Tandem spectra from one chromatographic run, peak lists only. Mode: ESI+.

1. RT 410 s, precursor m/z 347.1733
273.1132 ... 100
274.1185 ... 13
329.1781 ... 13
243.1009 ... 13
291.1252 ... 12
255.0990 ... 6
241.0827 ... 5
197.1003 ... 5
237.0883 ... 5
211.1073 ... 5
223.1060 ... 3
311.1592 ... 3
209.1052 ... 3
265.1624 ... 3
229.1031 ... 3
330.1735 ... 3
225.0902 ... 3
227.0826 ... 3

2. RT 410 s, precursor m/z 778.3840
347.1850 ... 100
398.2180 ... 98
287.1283 ... 93
269.1214 ... 46
291.1227 ... 40
399.2206 ... 35
273.1100 ... 28
363.1747 ... 27
288.1283 ... 23
348.1949 ... 20
364.2038 ... 19
243.1038 ... 18
329.1742 ... 12
306.1366 ... 11
292.1296 ... 10
305.1393 ... 10
399.2856 ... 9
203.0656 ... 8

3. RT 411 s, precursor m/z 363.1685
243.1014 ... 100
287.1280 ... 52
269.1187 ... 44
241.0825 ... 23
225.0881 ... 22
345.1735 ... 20
159.0797 ... 20
197.0963 ... 19
183.0786 ... 19
273.1320 ... 17
223.1129 ... 16
251.1072 ... 16
288.1263 ... 15
227.0763 ... 14
329.1792 ... 13
244.1031 ... 12
199.1108 ... 12
203.0706 ... 12

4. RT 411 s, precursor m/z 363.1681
243.1010 ... 100
287.1286 ... 62
269.1163 ... 58
225.1034 ... 24
244.1049 ... 18
273.1055 ... 17
197.0988 ... 16
227.0666 ... 16
183.0817 ... 14
223.1265 ... 11
199.0763 ... 10
241.0831 ... 10
229.0842 ... 9
251.1062 ... 9
170.1004 ... 9
225.1756 ... 8
261.1091 ... 8
345.1703 ... 8

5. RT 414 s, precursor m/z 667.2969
305.1396 ... 100
287.1240 ... 56
306.1372 ... 23
288.1345 ... 12
345.1772 ... 8
346.1583 ... 7
225.1292 ... 6
291.1270 ... 6
261.1665 ... 5
241.1233 ... 5
305.2492 ... 5
216.0128 ... 5
219.1244 ... 5
273.1159 ... 4
269.1075 ... 4
291.1728 ... 4
305.3297 ... 4
259.1358 ... 4

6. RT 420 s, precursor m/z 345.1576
243.0983 ... 100
241.0843 ... 73
327.1555 ... 44
197.0963 ... 31
273.1135 ... 30
259.0961 ... 28
225.0883 ... 27
309.1471 ... 27
291.1364 ... 25
329.1766 ... 17
159.0811 ... 16
244.1024 ... 14
195.0811 ... 13
203.0719 ... 12
253.0836 ... 12
263.1272 ... 10
167.0914 ... 10
242.0826 ... 10

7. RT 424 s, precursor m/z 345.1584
243.1024 ... 100
241.0861 ... 83
327.1578 ... 40
273.1159 ... 39
259.0941 ... 29
328.1533 ... 29
197.0945 ... 28
244.1089 ... 24
225.0964 ... 20
227.0675 ... 16
253.0818 ... 15
242.0853 ... 14
291.1382 ... 14
311.1462 ... 14
209.0910 ... 12
81.0663 ... 12
239.0650 ... 11
249.1010 ... 11

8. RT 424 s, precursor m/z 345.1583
243.1022 ... 100
241.0861 ... 61
327.1573 ... 47
273.1125 ... 38
197.0953 ... 37
259.0986 ... 33
309.1497 ... 22
291.1401 ... 18
223.1122 ... 16
209.0958 ... 13
255.1035 ... 13
225.0910 ... 13
227.0711 ... 11
198.1036 ... 11
81.0689 ... 11
244.1094 ... 11
207.0653 ... 10
209.0560 ... 10

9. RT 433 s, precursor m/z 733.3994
331.1884 ... 100
349.2012 ... 66
332.1899 ... 22
350.2042 ... 13
367.2147 ... 5
313.1797 ... 3
384.2850 ... 3
369.1934 ... 3
518.9543 ... 3
351.2055 ... 3
231.2316 ... 3
329.1809 ... 2
710.7032 ... 2
279.7046 ... 2

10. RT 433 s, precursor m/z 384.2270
331.1910 ... 100
313.1801 ... 62
349.2030 ... 49
271.1349 ... 23
269.1955 ... 21
332.1929 ... 19
314.1844 ... 18
257.1170 ... 16
350.2005 ... 13
255.1342 ... 13
213.1276 ... 10
231.1012 ... 8
227.1601 ... 7
215.0726 ... 6
229.1184 ... 6
333.2033 ... 6
199.1174 ... 5
245.1077 ... 5

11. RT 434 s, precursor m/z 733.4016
331.1893 ... 100
349.1988 ... 52
332.1927 ... 20
350.2074 ... 15
367.2141 ... 4
313.1734 ... 3
313.2245 ... 2
333.1963 ... 2
351.2109 ... 2
332.3292 ... 2
275.1373 ... 1
330.2115 ... 1
368.2214 ... 1

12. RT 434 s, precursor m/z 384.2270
331.1891 ... 100
313.1815 ... 58
349.2044 ... 50
332.1912 ... 28
269.1904 ... 19
255.1372 ... 17
271.1279 ... 17
257.1149 ... 15
314.1790 ... 15
350.1990 ... 10
350.2497 ... 8
258.1162 ... 7
227.1437 ... 7
213.1285 ... 7
203.0733 ... 6
217.0867 ... 6
245.1192 ... 5
256.1345 ... 5

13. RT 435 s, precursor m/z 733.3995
331.1902 ... 100
349.2001 ... 65
332.1964 ... 21
350.2028 ... 16
333.1941 ... 4
367.2071 ... 3
313.1865 ... 3
367.2751 ... 3
271.1539 ... 2
275.1198 ... 1
351.1974 ... 1
271.1234 ... 1
603.7336 ... 1
331.0676 ... 1
350.3983 ... 1

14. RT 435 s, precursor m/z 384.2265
331.1913 ... 100
313.1812 ... 64
349.2019 ... 43
271.1311 ... 24
257.1149 ... 21
269.1873 ... 20
255.1372 ... 17
332.1937 ... 14
314.1873 ... 12
350.2093 ... 10
213.1269 ... 9
245.1144 ... 7
243.0939 ... 6
227.1512 ... 6
272.1368 ... 5
145.0585 ... 5
229.0964 ... 5
187.0716 ... 5

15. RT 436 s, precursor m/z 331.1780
257.1159 ... 100
271.1342 ... 92
159.0807 ... 75
213.1269 ... 71
255.1393 ... 47
171.0799 ... 45
173.0946 ... 45
229.1210 ... 44
201.1262 ... 42
199.1115 ... 42
269.1896 ... 40
215.1377 ... 37
227.1387 ... 36
187.0760 ... 33
313.1794 ... 29
187.1079 ... 28
145.0671 ... 27
185.0978 ... 26

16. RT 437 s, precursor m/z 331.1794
213.1274 ... 100
271.1309 ... 96
257.1183 ... 94
199.1091 ... 80
159.0780 ... 67
185.0983 ... 62
255.1379 ... 58
171.0805 ... 53
145.0640 ... 53
227.1391 ... 51
269.1911 ... 49
187.0766 ... 47
201.1270 ... 45
229.1213 ... 37
211.1119 ... 32
173.0999 ... 31
215.1400 ... 30
173.0626 ... 29

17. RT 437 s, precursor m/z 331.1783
271.1320 ... 100
213.1310 ... 76
257.1172 ... 57
171.0795 ... 51
159.0810 ... 49
199.1095 ... 45
255.1343 ... 45
269.1858 ... 41
201.1253 ... 34
229.1260 ... 33
187.0765 ... 31
227.1330 ... 30
173.0950 ... 30
185.0981 ... 29
225.1224 ... 28
145.0641 ... 24
214.1257 ... 24
272.1348 ... 23

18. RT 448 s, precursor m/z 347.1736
273.1126 ... 100
329.1781 ... 17
243.1027 ... 15
274.1106 ... 15
241.0868 ... 11
227.0918 ... 10
255.1288 ... 9
197.0948 ... 8
271.1414 ... 8
255.0945 ... 7
95.0871 ... 7
330.1711 ... 6
145.0611 ... 6
211.1093 ... 6
213.1280 ... 6
313.1660 ... 6
171.0984 ... 5
239.1081 ... 5

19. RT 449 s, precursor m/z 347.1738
273.1127 ... 100
329.1672 ... 19
331.1904 ... 17
274.1153 ... 16
243.1021 ... 15
313.1802 ... 13
271.1291 ... 12
255.1352 ... 12
255.1030 ... 11
269.1850 ... 10
257.1194 ... 9
291.1257 ... 8
199.1068 ... 8
145.0631 ... 8
311.1589 ... 7
185.0874 ... 7
245.1176 ... 7
171.0790 ... 6

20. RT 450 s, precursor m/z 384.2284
331.1886 ... 100
313.1809 ... 64
349.2037 ... 40
255.1402 ... 22
271.1266 ... 21
332.2007 ... 19
257.1189 ... 19
269.1927 ... 18
213.1236 ... 13
314.1838 ... 13
270.1938 ... 12
350.1948 ... 9
215.0684 ... 9
241.1656 ... 9
229.1149 ... 9
329.1786 ... 9
333.1912 ... 8
243.0993 ... 8

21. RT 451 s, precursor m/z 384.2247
313.1830 ... 100
331.1917 ... 100
349.1983 ... 53
271.1314 ... 42
269.1880 ... 39
257.1165 ... 33
314.1817 ... 28
332.1889 ... 28
255.1415 ... 27
350.2148 ... 16
243.0987 ... 14
187.0809 ... 12
217.0879 ... 12
272.1371 ... 12
227.1382 ... 12
213.1311 ... 11
333.1971 ... 10
231.1012 ... 9

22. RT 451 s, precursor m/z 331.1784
159.0799 ... 100
271.1318 ... 61
201.1277 ... 51
213.1261 ... 46
145.0639 ... 45
187.0775 ... 41
257.1170 ... 37
185.0952 ... 36
199.1127 ... 36
255.1369 ... 35
241.1190 ... 28
227.1422 ... 28
171.0798 ... 26
229.1136 ... 26
211.1105 ... 24
157.0621 ... 23
229.0899 ... 23
215.0699 ... 22

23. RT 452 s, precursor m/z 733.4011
331.1907 ... 100
349.2016 ... 51
332.1932 ... 19
350.2073 ... 13
313.1825 ... 8
367.2079 ... 3
333.1888 ... 3
367.3035 ... 2
331.3616 ... 2
348.2266 ... 2
350.3366 ... 2
351.2019 ... 2
257.1435 ... 1

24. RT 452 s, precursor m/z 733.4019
331.1880 ... 100
349.2002 ... 50
332.1954 ... 19
350.2017 ... 16
313.1737 ... 8
367.2089 ... 3
314.1881 ... 2
332.3246 ... 2
293.1216 ... 2
351.2401 ... 2
333.2307 ... 2
203.0568 ... 2
349.3355 ... 2
350.2668 ... 2

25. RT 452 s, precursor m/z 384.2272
331.1899 ... 100
313.1838 ... 76
349.2029 ... 50
271.1348 ... 35
332.1970 ... 23
350.2042 ... 22
314.1861 ... 22
269.1905 ... 21
217.0860 ... 18
255.1337 ... 17
257.1208 ... 16
243.0987 ... 13
229.1182 ... 11
231.1060 ... 9
199.1224 ... 9
241.1240 ... 8
215.0687 ... 8
272.1288 ... 7

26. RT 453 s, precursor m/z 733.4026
331.1888 ... 100
349.2019 ... 43
332.1909 ... 24
350.2083 ... 11
313.1795 ... 9
333.1917 ... 3
449.9679 ... 2
351.2035 ... 1
313.2402 ... 1
349.3807 ... 1
204.0982 ... 1
240.0195 ... 1

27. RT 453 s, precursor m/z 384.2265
331.1924 ... 100
313.1811 ... 82
349.2000 ... 42
269.1878 ... 34
332.1950 ... 28
314.1831 ... 27
271.1375 ... 22
255.1319 ... 17
257.1243 ... 17
255.1699 ... 12
350.2059 ... 11
187.0750 ... 11
229.1217 ... 10
272.1392 ... 8
231.1039 ... 7
213.1279 ... 7
243.1382 ... 7
241.1223 ... 7

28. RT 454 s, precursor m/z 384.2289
331.1895 ... 100
313.1780 ... 82
349.1996 ... 41
269.1879 ... 32
257.1272 ... 32
255.1352 ... 32
271.1397 ... 29
314.1821 ... 28
332.1974 ... 22
245.1163 ... 15
229.1192 ... 14
258.1129 ... 10
295.1712 ... 10
213.1217 ... 9
350.2013 ... 8
187.0714 ... 7
201.1283 ... 7
203.0705 ... 7

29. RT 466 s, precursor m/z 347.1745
243.1025 ... 100
329.1741 ... 50
241.0848 ... 29
311.1651 ... 22
197.0938 ... 20
244.1047 ... 20
227.0697 ... 16
330.1847 ... 12
259.0924 ... 11
225.0909 ... 11
255.1001 ... 10
311.2081 ... 10
229.0923 ... 10
213.1259 ... 8
247.0916 ... 8
157.0653 ... 7
223.1131 ... 7
312.1656 ... 7

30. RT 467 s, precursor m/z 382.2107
329.1761 ... 100
243.1034 ... 70
311.1647 ... 46
330.1750 ... 22
241.0864 ... 22
259.0980 ... 21
227.0700 ... 18
244.1035 ... 13
312.1602 ... 13
255.0982 ... 10
231.1030 ... 8
229.0838 ... 8
197.0943 ... 8
248.0964 ... 7
293.1472 ... 7
267.1763 ... 6
260.1032 ... 5
242.0858 ... 5

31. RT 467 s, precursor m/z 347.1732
243.1006 ... 100
329.1754 ... 61
241.0844 ... 40
311.1629 ... 27
197.0943 ... 21
330.1722 ... 17
244.1052 ... 15
227.0745 ... 14
225.0878 ... 12
255.1012 ... 9
229.0859 ... 9
242.0933 ... 9
259.0977 ... 8
293.1544 ... 7
185.0971 ... 7
171.0809 ... 7
273.1084 ... 7
201.0898 ... 6

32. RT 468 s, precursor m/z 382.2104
329.1744 ... 100
243.1009 ... 81
311.1620 ... 37
259.0939 ... 23
241.0855 ... 21
330.1786 ... 18
244.1035 ... 16
227.0712 ... 15
255.1021 ... 11
229.0854 ... 11
242.0848 ... 7
215.0745 ... 7
312.1776 ... 7
260.0966 ... 6
247.0989 ... 5
293.1519 ... 5
331.1852 ... 4
211.1127 ... 4

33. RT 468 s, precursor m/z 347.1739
243.1009 ... 100
329.1739 ... 60
241.0854 ... 35
311.1647 ... 25
330.1776 ... 19
197.0952 ... 19
244.1046 ... 17
227.0667 ... 15
225.0892 ... 13
255.0989 ... 9
183.0775 ... 9
185.0966 ... 9
259.0988 ... 8
199.1138 ... 8
229.0873 ... 8
171.0799 ... 7
312.1719 ... 7
179.0882 ... 6

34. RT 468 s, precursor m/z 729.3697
329.1742 ... 100
347.1862 ... 37
330.1763 ... 28
311.1650 ... 25
243.0986 ... 9
348.1917 ... 7
312.1632 ... 6
259.0988 ... 6
258.0795 ... 4
349.2019 ... 4
331.1835 ... 3
259.0603 ... 3
244.1005 ... 3
227.0756 ... 3
241.0802 ... 2
383.2056 ... 2

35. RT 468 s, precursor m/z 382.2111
329.1751 ... 100
243.1020 ... 81
311.1659 ... 32
330.1783 ... 20
259.0986 ... 20
241.0894 ... 19
227.0691 ... 16
244.1032 ... 16
331.1884 ... 8
312.1716 ... 7
293.1570 ... 7
255.1003 ... 5
185.0983 ... 5
242.0891 ... 5
229.0855 ... 5
267.1736 ... 4
215.0781 ... 4
211.1135 ... 4

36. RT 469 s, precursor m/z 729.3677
329.1741 ... 100
347.1823 ... 49
311.1655 ... 15
330.1745 ... 13
243.1001 ... 13
348.1895 ... 8
259.0960 ... 8
227.0629 ... 6
331.1958 ... 3
244.1029 ... 3
349.1939 ... 2
312.1732 ... 2
260.1033 ... 2
241.0940 ... 2
261.1099 ... 2
259.2130 ... 2
570.1064 ... 2
273.1629 ... 1

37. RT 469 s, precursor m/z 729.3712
329.1736 ... 100
347.1839 ... 39
330.1776 ... 21
243.0986 ... 20
311.1645 ... 14
348.1889 ... 10
312.1667 ... 7
331.1840 ... 4
259.0967 ... 4
244.1062 ... 4
260.0926 ... 3
229.1072 ... 3
241.0820 ... 2
227.0649 ... 2
367.1760 ... 2
311.2629 ... 2
349.1960 ... 2
291.1149 ... 2

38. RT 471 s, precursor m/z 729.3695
329.1755 ... 100
347.1833 ... 38
311.1654 ... 29
330.1848 ... 27
243.1022 ... 19
348.2009 ... 10
258.0689 ... 7
331.1882 ... 6
244.1027 ... 5
259.0931 ... 5
299.1571 ... 4
312.1696 ... 4
260.0902 ... 3
209.1952 ... 3
269.1386 ... 3

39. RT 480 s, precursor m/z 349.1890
331.1971 ... 100
285.1855 ... 83
225.1311 ... 83
313.1822 ... 44
173.0965 ... 43
243.1386 ... 38
277.1649 ... 37
295.1714 ... 34
267.1731 ... 29
226.1306 ... 27
211.1096 ... 26
332.1912 ... 26
257.1919 ... 20
239.1779 ... 20
303.2029 ... 20
185.0972 ... 18
286.1874 ... 18
169.0646 ... 16

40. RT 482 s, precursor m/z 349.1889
285.1862 ... 100
331.1904 ... 98
225.1270 ... 76
267.1807 ... 58
173.0956 ... 51
295.1691 ... 46
277.1593 ... 45
313.1783 ... 36
243.1383 ... 33
332.1919 ... 29
303.1930 ... 24
257.1940 ... 22
286.1918 ... 21
197.0971 ... 20
245.1179 ... 20
213.1265 ... 16
185.1017 ... 15
131.0843 ... 15

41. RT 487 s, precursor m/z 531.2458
331.1931 ... 100
313.1820 ... 54
295.1721 ... 30
349.2000 ... 29
225.1257 ... 22
332.1970 ... 17
314.1866 ... 14
267.1701 ... 10
211.1116 ... 9
243.1276 ... 8
183.1113 ... 7
231.1039 ... 6
240.1619 ... 6
296.1796 ... 6
183.0746 ... 5
283.1732 ... 5
331.3072 ... 5
349.2619 ... 5

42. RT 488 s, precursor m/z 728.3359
331.1894 ... 100
332.1941 ... 29
313.1821 ... 27
349.2008 ... 19
532.2621 ... 11
531.2550 ... 9
350.2116 ... 8
399.2127 ... 6
513.2548 ... 6
495.2406 ... 5
333.1973 ... 4
183.0632 ... 4
495.3238 ... 4

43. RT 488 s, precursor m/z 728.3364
331.1908 ... 100
332.1938 ... 27
313.1753 ... 25
349.2038 ... 15
531.2645 ... 12
532.2756 ... 8
295.1691 ... 8
513.2428 ... 7
333.1869 ... 6
350.1984 ... 5
495.2277 ... 5
314.1856 ... 5
239.1212 ... 5
514.2732 ... 4
183.0665 ... 4
147.0376 ... 4
243.1372 ... 4
231.0990 ... 3

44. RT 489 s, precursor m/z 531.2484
331.1917 ... 100
313.1754 ... 55
295.1683 ... 43
332.1972 ... 30
349.1972 ... 24
225.1315 ... 17
239.1098 ... 12
267.1766 ... 10
243.1397 ... 10
296.1685 ... 9
314.1795 ... 9
253.1474 ... 7
350.2097 ... 6
211.1175 ... 5
269.1491 ... 5
314.2282 ... 4
213.1250 ... 4
273.1197 ... 4

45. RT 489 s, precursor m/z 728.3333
331.1903 ... 100
313.1769 ... 30
531.2660 ... 24
332.1970 ... 23
349.2038 ... 20
350.2043 ... 12
295.1894 ... 9
513.2430 ... 8
225.1273 ... 7
333.1925 ... 7
314.1761 ... 6
451.2389 ... 6
532.3157 ... 5
381.1995 ... 5
183.0648 ... 4
211.0872 ... 4
673.6541 ... 4
331.3565 ... 4

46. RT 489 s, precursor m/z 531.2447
331.1908 ... 100
313.1791 ... 52
295.1694 ... 45
225.1279 ... 28
332.1929 ... 25
349.2002 ... 20
243.1288 ... 13
314.1842 ... 13
211.1079 ... 9
296.1680 ... 9
267.1763 ... 8
226.1268 ... 8
350.2093 ... 7
239.1037 ... 7
268.1552 ... 7
231.0988 ... 6
147.0384 ... 5
253.1560 ... 5

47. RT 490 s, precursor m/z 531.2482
331.1910 ... 100
313.1795 ... 45
295.1700 ... 42
225.1251 ... 25
332.1924 ... 22
296.1713 ... 14
243.1411 ... 12
349.2009 ... 11
350.2071 ... 10
314.1843 ... 10
267.1730 ... 8
203.0667 ... 8
333.2021 ... 7
331.2901 ... 7
231.1027 ... 6
239.1217 ... 6
253.1333 ... 6
244.1418 ... 5

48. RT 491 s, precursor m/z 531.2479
331.1927 ... 100
313.1841 ... 55
295.1737 ... 43
349.1939 ... 37
225.1269 ... 34
332.1916 ... 27
267.1719 ... 21
243.1362 ... 19
239.1386 ... 13
314.1822 ... 10
477.2649 ... 9
313.2422 ... 9
296.1779 ... 9
273.1296 ... 9
253.1767 ... 8
245.1260 ... 8
197.0863 ... 8
235.1356 ... 7

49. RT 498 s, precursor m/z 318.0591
302.0408 ... 100
303.0467 ... 18
173.0947 ... 6
304.0407 ... 4
175.1134 ... 3
213.1284 ... 3
299.1849 ... 3
243.1310 ... 2
168.0025 ... 2
243.0673 ... 2
199.1105 ... 2

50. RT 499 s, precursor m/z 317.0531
302.0419 ... 100
303.0462 ... 17
168.0068 ... 3
299.0708 ... 2
213.1394 ... 2
173.1016 ... 2
274.0411 ... 1
304.0468 ... 1
300.7860 ... 1
171.0771 ... 1
243.2158 ... 1
300.1758 ... 1
272.0231 ... 1

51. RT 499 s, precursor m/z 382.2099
329.1708 ... 100
243.1014 ... 66
311.1610 ... 45
259.0945 ... 33
330.1802 ... 22
227.0695 ... 17
255.1044 ... 16
241.0898 ... 15
244.1028 ... 14
312.1674 ... 14
229.0869 ... 11
215.0731 ... 9
293.2033 ... 8
280.1208 ... 6
228.0993 ... 6
201.0571 ... 6
293.1614 ... 6
95.0907 ... 5

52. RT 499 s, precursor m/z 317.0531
302.0421 ... 100
303.0457 ... 18
168.0050 ... 3
304.0505 ... 2

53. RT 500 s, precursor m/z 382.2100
329.1748 ... 100
243.1014 ... 71
311.1638 ... 38
259.0944 ... 27
241.0845 ... 26
330.1765 ... 25
227.0718 ... 14
244.1055 ... 13
197.0879 ... 9
293.1530 ... 8
242.0883 ... 8
312.1642 ... 8
229.0824 ... 8
215.0810 ... 4
185.0963 ... 4
213.0537 ... 4
229.1219 ... 4
95.0979 ... 4

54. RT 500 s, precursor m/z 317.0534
302.0417 ... 100
303.0461 ... 15
168.0058 ... 3
304.0405 ... 2

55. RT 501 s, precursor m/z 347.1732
243.1011 ... 100
329.1759 ... 58
241.0844 ... 29
311.1643 ... 24
244.1071 ... 15
227.0687 ... 14
225.0881 ... 13
197.0965 ... 11
330.1729 ... 11
259.0946 ... 10
242.0910 ... 7
229.0959 ... 7
211.1114 ... 7
199.1088 ... 6
211.0749 ... 6
171.0802 ... 6
185.0977 ... 6
184.0836 ... 6

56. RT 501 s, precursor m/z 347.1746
243.1018 ... 100
329.1753 ... 54
241.0852 ... 28
311.1655 ... 21
244.1028 ... 17
197.0960 ... 15
227.0709 ... 14
225.0916 ... 12
199.1118 ... 11
330.1777 ... 11
183.0804 ... 10
259.0948 ... 10
181.0632 ... 6
229.0843 ... 6
242.0908 ... 6
293.1496 ... 6
255.1071 ... 5
185.0982 ... 5

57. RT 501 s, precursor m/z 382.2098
329.1758 ... 100
243.1026 ... 75
311.1614 ... 43
241.0850 ... 24
330.1823 ... 22
259.0949 ... 22
227.0707 ... 14
244.1067 ... 13
312.1695 ... 11
229.0887 ... 8
293.1571 ... 8
255.1018 ... 7
197.0952 ... 6
347.1905 ... 5
228.0762 ... 4
247.0944 ... 4
95.0826 ... 4
260.0943 ... 4

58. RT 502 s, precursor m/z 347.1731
243.1014 ... 100
329.1742 ... 46
241.0878 ... 25
197.0968 ... 19
244.1044 ... 17
311.1628 ... 15
227.0693 ... 13
330.1830 ... 11
225.0955 ... 10
259.0988 ... 9
255.1059 ... 8
199.1088 ... 8
229.0858 ... 7
185.0943 ... 6
183.0781 ... 6
171.0831 ... 5
195.0805 ... 4
198.0977 ... 4

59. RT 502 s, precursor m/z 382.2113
329.1732 ... 100
243.1020 ... 72
311.1636 ... 36
259.0925 ... 27
330.1791 ... 19
241.0881 ... 17
227.0709 ... 16
244.1054 ... 13
312.1706 ... 8
293.1553 ... 7
229.0841 ... 7
228.0781 ... 6
247.0944 ... 6
95.0834 ... 5
215.0713 ... 5
260.0956 ... 5
255.1038 ... 4
242.0917 ... 4

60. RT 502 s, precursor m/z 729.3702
347.1856 ... 100
329.1746 ... 88
348.1847 ... 21
330.1816 ... 15
365.2048 ... 14
311.1669 ... 12
243.1029 ... 11
331.1799 ... 7
244.1075 ... 5
312.1598 ... 5
349.1975 ... 3
366.2121 ... 3
696.5867 ... 3
273.1172 ... 3
311.2440 ... 3
259.1498 ... 3
531.2586 ... 3
382.2155 ... 3

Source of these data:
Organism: Eremophila glabra
Instrument: micrOTOF-Q II
Sample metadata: setting: eremean; phylogenetic clade: h14; material: leaf extract
Study: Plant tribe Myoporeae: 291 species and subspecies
